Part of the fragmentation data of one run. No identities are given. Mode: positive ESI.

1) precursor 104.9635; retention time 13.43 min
++++ [above 60% of base peak] | 91.058
++ [5-25%] | 90.948, 95.017, 95.050, 96.996, 93.037, 81.001
+ [below 5%] | 99.012

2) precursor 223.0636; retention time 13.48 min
++++ [above 60% of base peak] | 131.988, 209.013
+++ [25-60%] | 132.165, 57.899, 77.924

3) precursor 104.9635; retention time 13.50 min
++++ [above 60% of base peak] | 91.058
+++ [25-60%] | 90.949, 95.016
++ [5-25%] | 96.996, 81.001, 95.050, 93.037
+ [below 5%] | 92.867

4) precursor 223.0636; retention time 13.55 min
++++ [above 60% of base peak] | 91.956, 131.988, 102.855
+++ [25-60%] | 209.013, 114.132

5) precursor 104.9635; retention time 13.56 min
++++ [above 60% of base peak] | 91.058
+++ [25-60%] | 90.949, 95.016
++ [5-25%] | 96.996, 95.050, 81.001, 93.037

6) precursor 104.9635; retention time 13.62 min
++++ [above 60% of base peak] | 91.058
+++ [25-60%] | 90.949
++ [5-25%] | 96.996, 95.017, 81.001, 95.050, 93.037

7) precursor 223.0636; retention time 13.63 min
++++ [above 60% of base peak] | 131.988, 209.013, 91.956
+++ [25-60%] | 146.015, 81.092, 104.095, 161.014, 121.013

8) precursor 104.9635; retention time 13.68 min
++++ [above 60% of base peak] | 91.058
+++ [25-60%] | 90.948, 95.016
++ [5-25%] | 81.001, 96.996, 95.050, 93.037
+ [below 5%] | 103.055, 53.077

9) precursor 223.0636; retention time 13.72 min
++++ [above 60% of base peak] | 91.058, 131.987, 209.012, 89.073, 181.230, 166.847

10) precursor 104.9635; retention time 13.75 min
++++ [above 60% of base peak] | 91.058
+++ [25-60%] | 90.948
++ [5-25%] | 81.001, 95.017, 93.037, 96.996, 95.050, 63.002, 103.055

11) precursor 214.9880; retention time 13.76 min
++++ [above 60% of base peak] | 155.976, 95.086
+++ [25-60%] | 138.099, 64.904, 59.957

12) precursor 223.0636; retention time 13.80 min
++++ [above 60% of base peak] | 131.988, 209.013, 107.947, 204.855, 115.869

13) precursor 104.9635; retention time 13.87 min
++++ [above 60% of base peak] | 91.058
+++ [25-60%] | 90.949, 96.996
++ [5-25%] | 81.001, 95.050, 93.038, 95.017
+ [below 5%] | 77.085

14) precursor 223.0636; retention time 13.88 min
++++ [above 60% of base peak] | 209.013, 91.956, 131.988, 88.934
+++ [25-60%] | 60.055, 54.075, 65.019, 90.105

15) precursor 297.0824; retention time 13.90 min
++++ [above 60% of base peak] | 283.033
+++ [25-60%] | 267.000
++ [5-25%] | 118.846, 122.086, 150.105

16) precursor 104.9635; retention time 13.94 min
++++ [above 60% of base peak] | 91.058
+++ [25-60%] | 95.016, 90.949
++ [5-25%] | 96.996, 93.038, 81.001, 95.050, 90.945

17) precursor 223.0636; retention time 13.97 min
++++ [above 60% of base peak] | 209.013, 131.988, 60.983, 91.105
+++ [25-60%] | 51.929

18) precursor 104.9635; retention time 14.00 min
++++ [above 60% of base peak] | 91.058
++ [5-25%] | 90.948, 81.001, 96.996, 95.017, 95.050, 93.037

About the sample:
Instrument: Thermo Fusion
Run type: standard
Material: metabolite standards
Title: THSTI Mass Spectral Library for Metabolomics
